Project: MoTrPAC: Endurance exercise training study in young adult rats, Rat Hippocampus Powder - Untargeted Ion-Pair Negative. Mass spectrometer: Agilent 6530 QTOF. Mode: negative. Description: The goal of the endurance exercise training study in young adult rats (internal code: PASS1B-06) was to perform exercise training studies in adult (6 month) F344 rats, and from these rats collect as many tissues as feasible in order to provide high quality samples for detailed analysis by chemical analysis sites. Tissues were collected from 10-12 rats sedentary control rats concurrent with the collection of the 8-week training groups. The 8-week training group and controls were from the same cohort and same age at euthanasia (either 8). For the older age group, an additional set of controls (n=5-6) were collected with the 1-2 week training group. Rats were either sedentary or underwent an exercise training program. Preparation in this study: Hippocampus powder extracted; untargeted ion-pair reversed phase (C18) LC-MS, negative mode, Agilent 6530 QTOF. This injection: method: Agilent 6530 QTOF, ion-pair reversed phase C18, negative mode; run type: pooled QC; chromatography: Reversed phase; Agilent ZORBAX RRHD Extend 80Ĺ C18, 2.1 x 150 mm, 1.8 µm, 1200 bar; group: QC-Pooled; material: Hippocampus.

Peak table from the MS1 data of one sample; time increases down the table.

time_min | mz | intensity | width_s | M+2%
7.31 | 1127.092 | 1.4e3 | 7 | -
7.31 | 1064.069 | 1.4e3 | 10 | -
7.31 | 667.079 | 1.2e3 | 9 | -
7.31 | 404.048 | 1.2e3 | 12 | -
7.31 | 1141.106 | 1.2e3 | 11 | -
7.31 | 1042.085 | 1.0e3 | 12 | -
7.33 | 259.023 | 4.0e3 | 9 | -
7.33 | 604.056 | 2.7e3 | 8 | -
7.33 | 612.082 | 1.1e3 | 7 | -
7.33 | 927.105 | 1.1e3 | 8 | -
7.33 | 645.030 | 9.1e2 | 9 | -
7.35 | 61.990 | 3.8e3 | 15 | -
7.35 | 381.008 | 1.1e3 | 20 | -
7.36 | 96.970 | 1.3e3 | 25 | -
7.36 | 626.032 | 1.1e3 | 7 | -
7.36 | 502.015 | 1.1e3 | 9 | -
7.36 | 949.087 | 1.0e3 | 6 | -
7.36 | 520.990 | 9.6e2 | 7 | -
7.36 | 886.067 | 9.6e2 | 9 | -
7.38 | 508.032 | 1.0e3 | 9 | -
7.40 | 700.117 | 2.4e3 | 8 | -
7.40 | 362.102 | 9.7e2 | 4 | -
7.41 | 587.000 | 9.3e2 | 9 | -
7.43 | 511.019 | 1.6e3 | 9 | -
7.45 | 552.064 | 2.6e3 | 10 | -
7.45 | 914.102 | 1.3e3 | 5 | -
7.45 | 191.020 | 1.3e3 | 4 | -
7.45 | 892.124 | 1.1e3 | 7 | -
7.46 | 574.047 | 1.3e3 | 8 | -
7.46 | 985.011 | 1.2e3 | 12 | -
7.46 | 572.990 | 1.1e3 | 22 | -
7.48 | 711.032 | 2.0e3 | 7 | -
7.48 | 733.010 | 1.8e3 | 6 | -
7.48 | 600.979 | 1.5e3 | 5 | -
7.48 | 584.988 | 9.2e2 | 13 | -
7.50 | 1024.008 | 2.0e3 | 7 | -
7.50 | 187.982 | 1.3e3 | 11 | -
7.50 | 590.999 | 1.1e3 | 6 | -
7.50 | 465.001 | 9.7e2 | 6 | -
7.50 | 628.984 | 9.5e2 | 17 | -
